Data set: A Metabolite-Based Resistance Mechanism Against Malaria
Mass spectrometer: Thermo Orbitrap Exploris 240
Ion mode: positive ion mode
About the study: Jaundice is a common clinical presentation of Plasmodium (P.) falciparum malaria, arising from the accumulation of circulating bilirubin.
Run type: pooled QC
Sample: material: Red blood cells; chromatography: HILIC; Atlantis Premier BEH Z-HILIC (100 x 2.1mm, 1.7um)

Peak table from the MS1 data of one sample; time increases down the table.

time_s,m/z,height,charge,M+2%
204,218.131,1.7e5,-,-
204,102.128,1.5e5,-,-
204,61.084,5.2e4,-,-
206,194.117,1.9e5,-,-
206,61.048,1.6e5,-,-
207,185.983,2.6e5,-,-
207,374.301,9.9e4,-,-
209,375.321,9.8e4,-,-
210,148.114,2.4e5,-,-
210,187.057,4.1e4,-,-
212,708.510,8.8e4,1,-
212,160.133,6.2e4,-,-
213,185.983,2.8e5,-,-
213,83.060,2.2e5,-,-
215,301.205,4.1e4,-,-
216,195.122,2.7e5,-,-
216,224.164,3.9e4,-,-
217,520.331,5.1e4,-,-
218,198.106,4.1e4,-,-
219,231.170,9.7e4,-,-
220,104.079,8.9e4,-,-
220,279.133,6.0e4,-,-
220,104.125,4.9e4,-,-
220,149.117,3.7e4,-,-
222,328.232,4.2e4,-,-
222,174.956,3.8e4,-,-
223,284.206,1.1e5,-,-
223,60.081,6.7e4,-,-
224,147.117,1.7e5,-,-
224,104.092,1.7e5,-,-
224,104.112,1.7e5,-,-
224,84.081,1.4e5,-,-
224,207.206,1.0e5,-,-
224,104.135,9.4e4,-,-
224,104.116,7.0e4,-,-
224,261.130,6.5e4,-,-
224,104.088,4.8e4,-,-
224,105.108,4.5e4,-,-
224,104.048,4.0e4,-,-
224,61.041,4.0e4,-,-
225,104.098,1.4e5,-,-
225,104.121,1.2e5,-,-
225,104.093,9.9e4,-,-
225,104.115,8.2e4,-,-
225,243.183,6.2e4,-,-
226,276.101,7.2e4,-,-
226,104.096,5.9e4,-,-
226,277.104,4.9e4,-,-
226,104.165,3.9e4,-,-
226,104.113,1.7e5,-,-
226,104.114,7.9e4,-,-
226,146.117,4.8e4,-,-
229,483.408,5.3e4,-,-
230,185.983,2.9e5,-,-
230,104.111,2.0e5,-,-
230,130.097,8.1e4,-,-
230,221.170,4.3e4,-,-
231,237.046,7.5e4,-,-
232,308.127,6.1e4,-,-
234,194.117,1.8e5,-,-
234,214.143,1.3e5,1,-
240,111.091,2.2e5,-,-
240,194.117,1.8e5,-,-
240,198.149,6.3e4,-,-
241,83.060,2.2e5,-,-
241,292.096,5.4e4,-,-
241,238.143,3.9e4,-,-
242,281.149,5.4e4,-,-
242,75.055,4.8e4,-,-
243,160.127,8.9e4,-,-
244,130.159,2.8e5,-,-
245,160.129,1.4e5,-,-
245,174.149,7.4e4,-,-
248,651.144,1.2e5,-,-
248,206.121,1.2e5,-,-
248,259.123,8.2e4,-,-
248,654.131,5.6e4,-,-
249,291.070,1.6e5,-,-
249,187.152,7.5e4,-,-
249,331.118,3.7e4,-,-
250,137.046,3.6e5,-,-
250,273.138,1.7e5,-,-
250,127.072,8.5e4,-,-
250,246.133,4.7e4,-,-
250,342.311,4.5e4,-,-
250,182.190,4.0e4,-,-
251,101.059,3.4e5,-,-
251,375.321,1.8e5,1,11
251,307.043,1.3e5,-,-
251,112.050,8.3e4,-,-
251,388.316,6.5e4,1,-
251,203.971,6.4e4,-,-
251,123.941,6.0e4,-,-
252,374.301,3.6e5,1,-
252,269.088,3.5e5,1,-
252,83.060,2.5e5,-,-
252,168.065,1.8e5,-,-
252,313.125,1.0e5,-,-
252,653.140,4.9e4,-,-
252,652.148,4.7e4,-,-
252,98.071,4.6e4,-,-
253,151.144,4.2e5,-,-
253,139.914,4.4e4,-,-
253,160.137,1.8e5,-,-
253,194.117,1.8e5,-,-
253,160.129,1.7e5,-,-
253,201.975,1.4e5,-,-
253,393.338,1.2e5,1,-
253,202.973,1.2e5,-,-
253,287.154,8.8e4,1,-
253,272.233,7.1e4,-,-
253,319.284,3.9e4,-,-
253,160.141,3.7e4,-,-
254,107.967,5.1e4,-,-
254,160.140,5.1e4,-,-
257,74.071,4.5e4,-,-
259,152.118,5.2e4,-,-
261,114.091,3.7e4,-,-
262,130.159,3.0e5,-,-
265,139.050,3.7e4,-,-
265,134.081,5.1e4,-,-
265,176.128,4.0e4,-,-
267,237.046,5.2e4,-,-
268,194.117,1.7e5,-,-
269,365.127,8.7e4,-,-
270,184.108,5.7e4,-,-
271,111.055,6.1e4,-,-
272,195.122,4.5e5,-,-
273,111.091,2.5e5,-,-
275,194.117,1.7e5,-,-
275,260.124,8.0e4,-,-
276,118.086,2.9e5,-,-
276,155.054,3.7e4,-,-
277,151.096,6.7e4,-,-
279,186.221,1.4e5,-,-
279,706.219,6.1e4,-,-
280,166.081,8.0e4,-,-
280,382.179,6.3e4,-,-
280,660.213,5.4e4,1,-
281,127.123,5.0e4,-,-
281,684.163,4.6e4,1,-
282,246.090,5.1e5,1,-
282,185.983,3.8e5,-,-
283,166.081,1.0e5,-,-
283,420.331,5.5e4,-,-
284,171.103,2.2e5,-,-
284,100.112,1.2e5,-,-
284,196.094,1.0e5,-,-
285,172.133,3.0e5,-,-
285,188.128,1.3e5,1,-
285,284.046,5.9e4,-,-
285,268.072,5.1e4,-,-
285,172.101,5.0e4,-,-
285,388.317,4.3e4,-,-
286,139.119,4.7e5,-,-
286,171.149,3.2e5,-,-
286,167.083,7.8e4,-,-
287,200.128,1.7e5,-,-
287,367.143,4.8e4,-,-
288,302.116,2.8e5,-,-
288,194.117,1.3e5,-,-
288,783.261,7.4e4,-,-
288,309.038,3.9e4,-,-
288,268.011,7.4e4,-,-
288,172.101,6.4e4,-,-
288,175.042,5.1e4,-,-
288,202.180,4.5e4,-,-
288,558.201,3.9e4,-,-
289,172.109,2.1e5,-,-
289,281.149,1.6e5,-,-
289,495.342,1.2e5,-,-
289,198.160,6.7e4,-,-
289,779.259,5.8e4,1,-
289,325.088,5.3e4,-,-
289,172.112,4.9e4,-,-
290,168.090,1.4e5,-,-
290,92.110,1.3e5,-,-
290,389.079,4.7e4,-,-
290,216.070,3.7e4,-,-
290,277.104,3.7e4,-,-
291,166.082,2.7e5,-,-
291,196.094,2.0e5,-,-
291,168.093,1.6e5,-,-
291,787.274,1.5e5,-,-
291,803.236,4.3e4,-,-
291,296.258,3.8e4,-,-
292,106.086,4.8e5,-,-
292,167.083,1.3e5,-,-
292,341.243,7.1e4,-,-
292,542.206,5.2e4,-,-
292,125.097,4.6e4,-,-
292,191.009,4.5e4,-,-
292,173.112,4.4e4,-,-
292,207.113,4.3e4,-,-
292,115.086,4.0e4,-,-
292,354.098,4.0e4,-,-
293,204.116,3.2e5,-,-
293,619.163,1.1e5,-,-
293,388.082,8.4e4,-,-
293,410.064,7.6e4,-,-
293,496.346,5.2e4,-,-
293,159.113,4.8e4,-,-
293,558.183,4.0e4,-,-
293,290.991,3.9e4,-,-
293,282.181,3.9e4,-,-
294,60.044,4.8e5,-,-
294,200.128,3.6e5,-,-
294,205.120,2.3e5,-,-
294,114.066,1.4e5,-,-
294,131.049,1.4e5,-,-
294,409.066,6.9e4,-,-
294,210.050,6.7e4,-,-
294,190.143,5.0e4,-,-
294,264.030,3.7e4,-,-
295,149.059,2.4e5,-,-
295,103.054,9.5e4,-,-
295,190.086,8.7e4,-,-
295,212.106,8.6e4,-,-
295,393.105,4.2e4,-,-
295,553.161,3.8e4,-,-
296,171.103,4.1e5,-,-
296,387.084,8.3e4,-,-
296,336.170,7.4e4,-,-
296,155.080,6.9e4,-,-
296,166.093,5.7e4,-,-
296,173.103,4.7e4,-,-
296,226.024,4.3e4,-,-
296,518.179,4.0e4,-,-
296,104.070,4.0e4,-,-
297,269.009,8.6e4,-,-
297,788.278,7.7e4,-,-
297,162.112,6.0e4,-,-
297,204.105,5.8e4,-,-
297,107.049,4.1e4,-,-
297,124.039,4.1e4,-,-
298,100.112,1.2e5,-,-
299,225.131,3.1e5,-,-
299,137.071,2.4e5,-,-
299,350.185,5.1e4,-,-
299,375.082,3.8e4,-,-
300,204.162,1.0e5,-,-
300,353.100,7.4e4,-,-
300,132.122,4.9e4,-,-
301,240.123,1.6e5,-,-
301,204.106,1.5e5,-,-
301,142.097,4.3e4,-,-
301,759.221,4.1e4,-,-
301,85.028,2.1e5,-,-
301,204.101,7.3e4,-,-
301,277.201,4.1e4,-,-
302,85.028,1.3e5,-,-
302,204.145,8.7e4,-,-
302,204.045,6.8e4,-,-
302,102.091,5.4e4,-,-
302,204.148,5.0e4,-,-
302,819.291,4.6e4,-,-
302,204.088,4.6e4,-,-
302,204.155,4.4e4,-,-
302,204.092,3.9e4,-,-
302,141.123,3.7e4,-,-
303,60.044,4.8e5,-,-
303,204.136,1.6e5,-,-
303,204.167,6.6e4,-,-
303,139.122,6.4e4,-,-
303,681.482,6.0e4,-,-
303,309.138,4.8e4,-,-
303,114.055,4.7e4,-,-
303,132.114,3.9e4,-,-
304,76.039,3.6e5,-,-
304,204.109,1.8e5,-,-
304,204.139,1.8e5,-,-
304,204.141,1.0e5,-,-
304,243.170,1.0e5,-,-
304,754.287,9.1e4,-,-
304,132.094,9.1e4,-,-
304,132.108,8.9e4,-,-
304,132.110,8.5e4,-,-
304,132.092,8.1e4,-,-
304,132.111,7.6e4,-,-
304,132.080,5.6e4,-,-
304,236.022,5.6e4,-,-
304,564.358,4.2e4,-,-
304,356.279,3.8e4,-,-
305,132.097,2.9e5,-,-
305,145.049,1.6e5,-,-
305,242.079,4.4e4,-,-
306,158.117,3.5e5,-,-
306,133.099,2.4e5,-,-
306,407.238,1.4e5,-,-
306,168.069,1.0e5,-,-
306,85.027,9.3e4,-,-
306,120.102,8.2e4,-,-
306,462.361,7.7e4,-,-
306,745.274,7.2e4,1,-
306,288.253,6.5e4,-,-
306,182.129,5.4e4,-,-
306,277.048,4.9e4,-,-
306,620.166,4.8e4,-,-
306,111.519,4.5e4,-,-
306,619.184,3.9e4,-,-
307,138.115,2.6e5,-,-
307,234.027,1.1e5,-,-
307,257.006,7.7e4,-,-
307,319.222,7.6e4,-,-
307,795.550,5.3e4,-,-
307,600.467,4.8e4,-,-
307,359.290,3.7e4,-,-
308,341.098,9.0e4,-,-
308,243.279,7.0e4,-,-
308,298.274,6.6e4,-,-
308,276.051,6.0e4,-,-
308,313.125,4.8e4,-,-
308,383.138,4.7e4,-,-
308,139.050,4.0e4,-,-
308,299.163,4.0e4,-,-
309,132.105,5.0e5,-,-
309,769.252,6.6e4,-,-
309,176.065,5.9e4,-,-
309,325.248,4.9e4,-,-
309,303.227,3.8e4,-,-
310,275.053,1.7e5,-,-
310,319.116,1.3e5,-,-
310,794.547,1.0e5,-,-
310,173.128,9.8e4,-,-
310,204.163,9.4e4,-,-
310,269.088,8.5e4,-,-
310,321.111,5.6e4,-,-
310,156.113,4.8e4,-,-
311,204.132,3.2e5,-,-
311,461.358,2.3e5,-,-
311,749.276,9.1e4,-,-
311,205.132,8.6e4,-,-
311,139.122,7.3e4,-,-
311,755.290,5.3e4,-,-
311,447.202,4.9e4,-,-
311,181.988,4.1e4,-,-
312,92.110,4.8e5,-,-
312,307.043,1.2e5,-,-
312,298.033,5.4e4,-,-
312,272.980,4.3e4,-,-
312,306.306,4.1e4,-,-
312,343.295,3.7e4,-,-
312,451.208,3.7e4,-,-
312,294.156,4.7e4,-,-
312,281.295,3.7e4,-,-
313,700.137,7.1e4,-,-
313,397.153,6.1e4,-,-
313,209.092,5.7e4,-,-
313,195.091,4.9e4,-,-
313,85.076,3.8e4,-,-
314,184.144,6.0e4,-,-
315,242.079,5.9e4,-,-
316,202.144,2.0e5,-,-
317,100.112,1.1e5,-,-
317,707.490,8.7e4,1,17
317,156.113,5.2e4,-,-
318,130.159,2.7e5,-,-
318,160.097,5.6e4,-,-
318,388.316,4.9e4,-,-
318,202.180,4.5e4,-,-
318,262.155,4.2e4,-,-
318,331.118,3.8e4,-,-
319,192.123,4.1e5,1,43
319,374.301,1.4e5,1,-
320,195.122,4.2e5,-,-
321,79.021,4.3e5,-,-
321,159.149,1.1e5,1,-
321,117.102,5.3e4,-,-
323,92.110,2.6e5,-,-
323,260.106,1.1e5,-,-
323,142.086,9.7e4,-,-
323,262.085,7.0e4,-,-
323,265.101,4.3e4,-,-
323,129.102,3.8e4,-,-
324,166.086,1.7e5,-,-
324,542.206,5.0e4,-,-
324,336.170,4.8e4,-,-
325,60.044,3.3e5,-,-
325,237.087,5.1e4,-,-
325,145.098,4.4e4,-,-
325,139.122,6.0e4,-,-
326,194.117,1.5e5,-,-
326,217.154,8.4e4,-,-
327,330.088,7.5e4,-,-
327,265.102,5.6e4,-,-
327,142.097,4.7e4,-,-
328,144.098,4.6e5,-,-
328,132.098,2.8e5,-,-
328,754.287,4.8e4,-,-
329,260.124,1.1e5,-,-
329,265.120,5.7e4,-,-
329,265.120,4.0e4,-,-
330,347.217,4.0e4,-,-
331,79.021,3.9e5,-,-
331,144.096,3.3e5,-,-
331,69.070,1.7e5,-,-
332,176.128,3.3e5,-,-
332,139.122,6.8e4,-,-
332,132.122,5.1e4,-,-
333,144.125,7.8e4,-,-
